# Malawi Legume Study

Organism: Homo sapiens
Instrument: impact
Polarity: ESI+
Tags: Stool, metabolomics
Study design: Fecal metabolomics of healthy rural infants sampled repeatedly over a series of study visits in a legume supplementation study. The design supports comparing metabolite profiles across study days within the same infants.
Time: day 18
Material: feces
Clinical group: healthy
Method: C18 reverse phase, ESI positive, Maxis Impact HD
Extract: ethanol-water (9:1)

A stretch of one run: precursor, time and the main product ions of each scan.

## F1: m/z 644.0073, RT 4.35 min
644.009 100
641.004 21
641.493 8
602.020 6
641.995 3
576.097 3
637.966 3
526.943 2
137.061 2
560.231 2
133.086 2
329.014 2
622.044 2
642.037 2
80.947 2
638.743 2
528.820 2
593.974 2
641.964 2
377.822 2
603.033 2
618.884 2

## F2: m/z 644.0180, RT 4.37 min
644.011 100
641.006 28
602.014 10
156.983 5
290.910 4
131.958 4
518.008 4
557.825 4
194.979 4
455.982 4
544.349 4
369.158 3
289.007 3
510.613 3
596.309 3
622.007 3
335.659 3
641.483 3
480.993 3
431.432 3
601.718 3
603.026 3

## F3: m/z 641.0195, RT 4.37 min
602.017 100
582.004 20
603.021 12
154.018 12
290.903 12
346.164 12
476.001 12
637.970 12
555.278 11
501.994 11
203.016 10
600.956 10
345.184 10
236.980 10
307.972 10
456.992 10
493.690 10
621.028 10
311.943 9
315.148 9
540.008 9
562.025 9

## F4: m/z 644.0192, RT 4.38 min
644.014 100
641.010 13
602.021 9
347.032 3
641.498 3
266.710 3
611.461 2
125.069 2
176.998 2
204.885 2
471.556 2
515.719 2
595.012 2
641.568 2
467.152 2
476.185 2
562.058 2
173.097 2
363.128 2
640.955 2
248.931 2
342.848 2

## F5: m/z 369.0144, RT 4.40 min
348.700 100
247.929 98
243.937 71
245.939 58
338.998 58
350.006 56
353.958 48
348.000 47
347.374 45
271.927 44
340.955 43
349.004 43
185.945 42
354.091 42
292.989 40
245.906 39
313.053 39
173.948 38
129.053 37
207.956 37
361.034 37
364.659 37

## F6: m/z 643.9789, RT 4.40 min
602.022 100
640.996 67
641.515 45
455.980 28
472.687 23
602.980 20
603.032 20
561.990 19
582.017 19
136.928 18
524.553 18
362.977 17
542.023 17
218.967 16
99.989 15
145.099 15
209.951 15
378.083 15
527.455 15
501.024 14
245.933 13
511.212 13

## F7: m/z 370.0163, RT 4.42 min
358.008 100
349.005 81
247.928 76
274.928 45
256.006 40
328.991 38
297.986 35
249.100 25
348.021 25
359.972 25
245.931 25
331.226 23
356.066 23
121.104 22
136.007 21
331.171 21
338.987 21
210.911 20

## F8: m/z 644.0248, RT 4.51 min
602.020 100
641.002 91
642.010 43
519.868 30
313.089 29
266.997 29
603.032 28
249.927 26
402.022 26
237.002 25
599.252 25
447.248 25
401.139 24
461.534 24
507.366 24
183.015 23
488.225 23
599.002 22
619.976 22
473.946 21
559.004 21
564.292 21

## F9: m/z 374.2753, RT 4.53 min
355.261 100
356.265 27
239.177 14
374.276 9
245.152 8
213.160 8
199.146 7
145.100 6
337.249 6
159.116 6
254.199 6
273.182 5
185.131 4
255.205 4
119.085 4
227.178 4
357.267 4
247.164 4
240.182 4
171.116 3
161.131 3
173.131 3

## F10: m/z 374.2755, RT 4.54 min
355.261 100
356.264 30
239.178 11
374.275 9
159.115 7
227.178 7
245.151 7
213.161 6
199.146 6
145.099 6
254.200 5
337.251 5
157.100 4
357.269 4
273.181 4
185.131 4
255.208 3
147.116 3
173.129 3
183.116 3
319.241 3
171.115 3

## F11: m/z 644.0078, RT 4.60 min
644.010 100
641.002 34
602.015 12
588.896 5
641.513 4
179.144 4
607.296 4
639.994 3
504.180 3
506.989 3
603.013 3
572.506 3
418.989 3
469.278 3
477.509 3
602.499 3
641.240 3
586.620 3
640.889 3
529.015 3
550.072 3
562.976 3

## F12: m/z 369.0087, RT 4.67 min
349.003 100
360.009 46
271.932 41
338.005 38
348.692 37
349.213 34
355.955 34
269.051 31
329.760 31
347.070 31
358.003 30
329.007 29
250.930 28
310.724 27
139.110 26
170.963 26
308.940 26
147.119 24
164.968 24

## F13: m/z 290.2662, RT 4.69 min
290.266 100
242.248 21
241.127 14
256.150 12
185.105 11
131.008 10
272.132 10
179.052 9
203.114 8
246.932 8
234.105 8
281.921 8
283.926 8
227.940 8
238.916 7
200.010 6
247.080 6
85.102 6
178.927 6
249.027 6
233.072 6
248.149 6

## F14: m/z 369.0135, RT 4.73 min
247.928 100
349.002 79
358.009 62
313.938 49
331.951 49
120.978 43
311.941 42
118.983 40
276.992 39
308.972 35
339.211 34
359.001 33
175.114 32
285.951 31
338.716 31
316.933 30
359.246 29
246.917 27
285.992 27
305.168 26

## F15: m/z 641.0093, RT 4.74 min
641.002 100
602.023 44
426.971 25
622.058 24
230.928 23
371.950 22
519.998 22
304.928 21
598.665 21
257.130 20
569.109 20
226.957 19
586.658 19
410.733 19
188.936 18
314.188 18
538.139 18
618.586 18
152.059 17
182.973 17
212.914 17
274.928 17

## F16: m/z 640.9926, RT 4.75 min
602.017 100
641.001 94
351.961 57
623.831 50
461.287 44
337.114 43
603.009 42
343.768 39
629.955 38
286.073 36
638.426 35
332.933 34
170.973 31
284.847 31
254.026 29
331.101 29
208.960 28
561.243 28
124.067 27
387.401 26
516.162 26
521.829 26

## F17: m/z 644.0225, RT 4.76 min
641.005 100
602.033 95
641.064 43
409.065 29
373.977 23
576.295 22
431.396 20
540.783 20
592.328 19
305.936 19
517.994 19
619.001 19
359.960 18
597.951 18
601.450 18
601.495 18
406.061 17
296.034 16
467.299 16
542.801 16
599.494 16
497.361 16

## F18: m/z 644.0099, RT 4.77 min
644.010 100
641.009 17
641.512 6
602.017 4
642.211 3
535.114 3
162.999 2
300.123 2
615.979 2
227.868 2
586.114 2
590.480 2
410.152 2
352.941 2
465.324 2
292.943 2
338.916 2
637.283 2
639.718 2
101.979 2
165.016 2
192.956 2

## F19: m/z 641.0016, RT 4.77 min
641.006 100
602.018 49
373.967 42
622.026 41
637.973 40
540.026 38
484.467 26
585.084 25
620.694 25
356.990 24
205.010 23
322.905 23
99.984 22
292.829 22
511.995 22
637.130 22
556.504 21
238.027 20
499.801 20
595.360 20
254.262 19
592.992 19

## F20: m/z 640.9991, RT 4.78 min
641.007 100
602.024 79
435.976 17
595.048 16
344.137 14
539.346 14
137.012 13
608.506 13
491.292 12
222.939 12
309.917 12
463.300 12
631.000 11
177.027 11
225.911 11
316.855 11
511.809 11
334.945 11
391.985 10
144.981 10
317.017 10
453.523 10

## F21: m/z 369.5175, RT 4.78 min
247.930 100
348.999 65
353.949 51
355.953 34
348.901 33
331.956 32
212.918 31
329.729 30
325.874 30
227.923 29
308.842 29
328.004 27
307.952 26
218.061 24
304.106 23
311.893 23
316.044 23
327.905 23
348.685 23
348.010 23
359.013 23
201.959 21

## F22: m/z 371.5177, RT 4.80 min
339.000 100
348.999 80
348.005 59
350.000 44
247.929 41
243.935 33
297.984 33
346.005 30
244.925 29
95.018 28
328.993 27
348.744 27
369.013 27
324.856 26
338.692 26
347.141 26
186.984 24
188.903 24
247.194 24
259.250 24
308.940 24
240.281 23

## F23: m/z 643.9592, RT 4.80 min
641.010 100
602.031 81
175.857 32
623.063 29
268.924 27
325.160 27
381.184 26
641.511 26
429.913 26
144.074 25
553.066 25
539.997 24
551.848 24
609.453 24
452.947 23
508.964 23
618.006 23
642.451 23
253.012 22
642.015 22
502.020 21
518.312 21

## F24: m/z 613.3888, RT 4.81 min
383.329 100
401.348 32
384.336 25
141.019 23
560.370 17
592.947 13
177.164 12
365.318 12
201.159 12
253.195 11
582.215 11
133.095 10
203.178 10
527.069 10
575.191 10
255.224 9
121.099 9
221.228 9
224.107 9
366.338 9
473.498 9
611.048 9

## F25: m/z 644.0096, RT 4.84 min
644.012 100
641.004 19
602.026 5
641.518 4
455.989 4
499.994 4
218.160 3
572.775 3
601.600 3
237.053 3
542.010 3
641.990 3
115.951 3
151.143 3
492.980 3
117.984 3
543.000 3
621.025 3
477.977 3
573.958 3
149.939 3
610.995 3

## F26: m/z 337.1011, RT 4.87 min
337.100 100
331.216 8
314.051 7
319.169 7
335.131 7
201.002 6
317.897 6
187.144 6
182.052 5
327.907 5
83.086 5
236.112 4
335.303 4
335.219 4
220.022 4
296.930 4
109.009 4
211.119 4
292.900 4
99.972 3
193.035 3
178.936 3

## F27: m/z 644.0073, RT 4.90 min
644.011 100
602.021 13
641.009 12
641.510 5
582.014 5
447.240 4
490.220 4
169.944 4
332.007 4
642.006 4
556.016 4
598.011 4
304.814 4
468.966 4
178.136 3
373.228 3
450.200 3
473.968 3
338.205 3
246.925 3
149.108 3
540.019 3

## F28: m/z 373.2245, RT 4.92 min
373.222 100
349.005 85
358.010 71
337.201 51
229.921 46
369.016 43
185.947 42
353.178 42
348.000 41
355.213 41
238.014 37
309.947 35
247.932 33
120.979 33
337.177 31
245.908 30
297.994 28
338.005 28
307.990 28
331.956 28
152.936 27
296.939 27

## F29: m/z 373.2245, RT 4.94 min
349.005 100
373.223 76
243.939 57
360.012 54
353.975 44
246.924 39
310.380 38
204.977 36
269.931 36
347.999 36
311.942 35
330.724 34
93.074 33
147.119 33
274.994 33
328.995 33
339.910 33
364.294 33
297.985 31
289.978 30
327.996 30
331.873 30

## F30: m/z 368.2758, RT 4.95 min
368.279 100
85.030 28
229.917 15
263.945 11
189.163 10
276.987 10
113.992 9
245.939 9
288.702 9
353.965 9
244.928 9
268.927 9
309.043 9
115.960 8
196.926 8
354.062 8
133.101 7
247.942 7
309.941 7
176.016 7
297.685 7
313.013 7

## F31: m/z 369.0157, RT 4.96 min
247.931 100
331.313 98
338.671 95
212.914 92
349.001 80
245.931 78
314.945 59
338.189 59
338.995 58
308.935 56
330.004 56
338.943 56
120.976 54
280.981 54
329.951 54
123.118 53
170.969 53
360.009 53
281.051 51
281.102 51
338.015 51
362.989 51

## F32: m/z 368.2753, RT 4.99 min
368.279 100
85.032 21
355.947 14
339.000 14
138.986 13
247.928 13
144.103 12
312.947 11
195.101 10
299.087 10
147.118 10
194.969 10
284.204 10
337.966 10
84.017 9
228.914 9
125.990 9
220.914 9
156.950 9
210.912 9
161.128 8
354.902 8

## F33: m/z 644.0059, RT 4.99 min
644.009 100
602.029 18
641.002 11
641.517 6
603.019 6
582.017 5
621.997 5
619.986 5
393.091 5
373.977 5
507.340 5
261.097 4
332.806 4
487.022 4
99.994 4
232.927 4
185.965 3
552.252 3
307.956 3
391.978 3
481.561 3
635.590 3

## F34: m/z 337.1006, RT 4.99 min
337.104 100
265.127 12
242.942 9
208.940 9
266.917 9
142.952 8
311.100 8
136.922 8
238.881 7
305.967 7
306.216 7
313.195 6
293.145 6
308.901 6
180.008 5
190.955 5
242.014 5
176.935 5
212.160 4

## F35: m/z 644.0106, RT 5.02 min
644.014 100
641.006 22
456.003 8
602.016 7
139.047 6
399.041 5
450.878 5
621.139 5
294.216 5
335.227 4
557.627 4
621.990 4
641.500 4
434.852 4
433.425 4
615.081 4
642.445 4
266.918 4
475.034 4
596.150 4
601.972 4
642.010 4

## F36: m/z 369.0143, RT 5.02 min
85.030 100
349.002 94
247.928 65
367.205 49
311.935 42
338.942 38
271.940 37
312.128 37
287.046 34
309.945 32
285.142 31
157.035 30
329.963 30
333.940 30
207.923 29
252.958 27
331.752 27
338.001 27
209.100 27
230.961 27
298.175 27
156.996 26

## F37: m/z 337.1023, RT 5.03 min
337.105 100
265.128 13
330.974 8
332.215 8
317.128 7
253.005 6
133.965 6
185.918 5
230.924 5
270.936 5
259.037 5
274.058 5
292.946 5
117.034 5
256.938 5
296.155 5
333.684 5
127.030 5
235.198 5
223.131 4
326.906 4
241.072 4

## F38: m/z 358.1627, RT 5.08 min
358.162 100
156.034 29
277.135 12
228.057 8
149.011 7
191.043 7
167.021 5
237.060 5
165.044 4
189.007 4
327.935 4
182.041 4
300.700 4
260.977 3
293.052 3
314.004 3
128.024 3
233.031 3
321.212 3
311.056 3
131.002 3
97.100 3

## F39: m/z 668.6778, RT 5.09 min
358.162 100
358.666 61
622.029 53
277.141 21
359.169 16
360.660 11
623.040 11
367.163 9
156.039 7
158.998 7
321.815 7
604.388 6
640.991 6
130.060 6
341.998 5
241.997 5
250.945 5
311.065 5
525.957 5
410.145 5
332.044 5
336.271 5

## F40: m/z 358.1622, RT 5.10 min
358.164 100
156.036 13
277.138 12
237.063 8
149.013 7
131.000 5
209.035 5
349.160 5
177.007 5
356.270 4
145.937 4
155.022 4
311.071 3
216.143 3
228.049 3
288.716 3
165.044 3
220.928 3
336.191 3
349.117 3
349.216 3
190.985 3

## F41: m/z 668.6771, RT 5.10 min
358.163 100
622.037 34
358.664 32
277.138 12
338.120 9
540.003 8
228.058 8
359.177 8
359.662 7
623.015 7
248.038 7
629.039 7
212.998 7
508.461 7
546.146 7
560.801 7
268.089 6
378.671 6
467.353 6
482.526 6
626.245 6
630.025 6

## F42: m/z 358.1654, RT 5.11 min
358.162 100
277.139 12
156.035 10
149.016 5
158.994 5
237.025 5
135.113 5
342.253 4
191.037 4
91.036 4
152.889 4
238.002 4
316.257 4
319.205 4
341.272 4
131.003 4
346.991 4
136.112 4
323.219 4
85.102 4
90.981 4
93.072 3

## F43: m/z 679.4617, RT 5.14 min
679.462 100
358.160 2
290.905 2
597.030 2
274.953 2
365.129 2
367.191 2
642.265 2
623.666 2
606.960 1
163.148 1
586.372 1
636.438 1
330.889 1
605.071 1
657.116 1
238.948 1
268.926 1
571.237 1
624.007 1
656.127 1
177.021 1

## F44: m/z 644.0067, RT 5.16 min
644.013 100
641.004 15
602.015 11
283.264 9
587.051 9
214.999 8
606.963 8
281.029 8
599.471 8
289.995 7
303.016 7
492.094 7
510.550 7
383.038 7
624.360 7
268.857 6
283.014 6
474.882 6
496.994 6
537.863 6
612.808 6
622.314 6

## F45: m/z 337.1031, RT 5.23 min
337.104 100
335.218 7
285.110 6
107.080 5
239.202 5
303.215 4
180.997 4
294.012 4
159.120 4
211.097 4
313.948 4
235.004 3
242.910 3
326.134 3
97.993 3
257.060 3
293.124 3
334.174 3
192.963 3
230.986 3
219.046 3
288.876 2

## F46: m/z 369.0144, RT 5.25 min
311.948 100
271.926 60
349.004 60
247.931 55
245.040 52
268.258 52
268.102 47
269.932 47
259.161 46
348.741 46
329.194 44
329.714 44
326.997 41
265.932 37
81.072 36
339.010 35
250.853 34
327.115 34
357.742 34
358.683 34
201.006 33
243.936 33

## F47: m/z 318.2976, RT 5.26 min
318.297 100
300.286 14
282.273 13
184.206 9
316.044 9
172.117 9
81.072 8
139.111 8
254.285 6
151.021 6
300.859 6
113.097 6
177.126 6
254.242 6
261.071 6
149.958 5
219.022 5
105.033 5
229.229 5
136.010 5
161.131 5
283.286 5

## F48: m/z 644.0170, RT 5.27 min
644.014 100
640.992 14
641.504 12
622.032 12
602.018 8
542.008 7
181.061 7
543.157 7
432.978 7
133.088 6
262.112 6
531.978 6
487.915 6
574.987 5
637.067 5
270.913 5
415.998 5
496.900 5
585.722 5
269.234 5
351.950 5
358.042 5

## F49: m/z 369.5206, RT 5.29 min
349.002 100
85.030 71
348.011 51
268.254 45
338.731 38
212.916 36
247.927 29
355.954 28
339.713 26
349.211 26
328.995 24
348.722 24
95.015 24
234.965 22
269.942 22
140.063 21
232.993 21
244.920 21
349.729 21
269.088 20
314.941 20
328.724 20

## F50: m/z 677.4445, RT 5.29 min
677.444 100
378.200 13
614.189 11
616.376 11
613.145 11
622.074 10
636.412 10
596.356 9
647.137 9
651.928 9
599.127 9
414.812 8
184.070 8
581.550 8
606.104 8
612.027 8
374.207 8
572.833 8
610.147 8
567.005 7
477.324 7
502.028 7

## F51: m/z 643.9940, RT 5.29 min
641.007 100
412.290 98
642.079 98
576.979 85
600.186 63
582.010 61
502.057 57
121.027 56
500.931 56
623.028 56
153.131 54
568.364 52
640.978 52
438.383 50
469.070 50
553.228 50
338.025 46
448.923 46
512.075 46
521.390 46
584.090 46
199.135 44

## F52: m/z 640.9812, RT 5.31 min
602.016 100
223.900 69
587.107 59
484.831 57
244.983 53
343.949 53
446.237 50
456.361 50
309.060 48
335.102 48
536.109 48
537.989 48
304.077 47
346.886 47
636.438 47
118.971 45
321.694 45
564.017 45
566.150 45
165.087 43
187.032 43
319.036 43

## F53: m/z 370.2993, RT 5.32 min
370.301 100
247.929 99
358.009 96
349.005 65
85.028 63
348.000 60
360.010 57
338.004 55
338.726 35
338.999 35
246.924 34
319.688 31
336.322 30
245.936 29
268.263 29
289.937 28
357.971 28
254.923 25
309.945 24
313.947 24
243.929 23
353.953 23

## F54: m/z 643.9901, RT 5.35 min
641.003 100
602.028 58
635.969 33
399.680 33
562.011 32
641.504 29
425.161 28
286.873 28
393.977 28
563.279 27
247.124 25
205.042 24
603.526 24
558.747 24
137.004 23
232.941 21
304.944 21
338.206 21
472.972 21
621.029 21
220.001 20
350.011 20

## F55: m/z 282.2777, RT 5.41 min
282.275 100
252.259 12
95.082 10
96.064 9
133.062 9
168.152 8
183.119 8
204.105 8
223.107 7
233.105 6
243.111 6
264.141 6
272.999 6
109.101 5
257.020 5
259.730 5
194.997 4
236.986 4
265.263 4

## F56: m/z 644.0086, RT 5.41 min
644.013 100
641.003 12
557.304 6
602.018 6
640.346 6
518.011 6
580.053 5
369.848 5
543.324 4
167.997 4
501.272 4
537.995 4
600.386 4
405.011 4
463.990 4
86.098 4
188.072 4
542.270 4
269.955 3
375.017 3
440.018 3
445.885 3

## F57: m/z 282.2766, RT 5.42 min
282.276 100
252.267 15
280.278 10
213.056 9
248.938 9
261.174 9
194.959 9
83.091 9
266.996 8
95.084 8
99.990 8
172.169 8
175.109 8
205.094 8
265.242 7
195.074 7
211.165 7
265.270 7
191.102 6
200.032 6
251.228 6
266.255 6

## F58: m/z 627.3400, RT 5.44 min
624.033 100
625.034 12
623.974 11
247.931 10
623.029 9
245.936 7
542.009 7
415.978 6
560.007 6
331.949 5
479.995 5
476.991 5
353.960 5
477.985 5
228.908 4
373.975 4
347.093 4
393.974 4
442.877 4
457.981 4
167.959 4
204.973 4

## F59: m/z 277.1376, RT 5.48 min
277.135 100
156.035 25
165.052 21
221.116 20
149.012 16
167.022 12
147.032 10
208.147 10
268.139 9
105.072 7
107.082 7
202.980 7
275.186 7
163.091 6
193.007 6
126.026 6
167.000 6
147.118 6
245.020 6
252.987 6
97.032 5
118.989 5

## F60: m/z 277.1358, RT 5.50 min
277.138 100
156.034 67
167.022 16
140.986 11
165.053 11
118.030 11
191.025 11
244.217 10
149.012 9
81.074 8
107.085 8
167.002 8
151.005 8
173.127 8
185.031 8
163.111 7
100.989 7
166.057 7
195.019 7
109.093 7
111.020 7
131.002 7

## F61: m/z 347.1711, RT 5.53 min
347.171 100
85.033 11
263.078 11
231.003 10
266.906 10
309.983 9
131.001 9
146.023 9
219.019 8
272.938 7
303.177 7
326.248 7
95.082 6
259.993 6
99.984 6
217.037 6
261.024 6
305.043 5

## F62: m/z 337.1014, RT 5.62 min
337.104 100
335.170 16
261.093 15
132.985 11
231.092 9
233.987 8
197.079 8
314.196 7
331.211 7
335.120 6
253.111 6
293.139 6
321.190 6
335.250 6
139.031 6
277.138 6
234.932 5
277.008 5
315.885 5
335.224 5
135.117 5
224.104 5

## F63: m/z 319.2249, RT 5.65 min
319.221 100
296.082 12
317.195 11
152.097 9
170.102 9
95.089 8
261.115 8
248.171 8
254.921 8
203.045 7
277.087 7
317.150 6
273.128 6
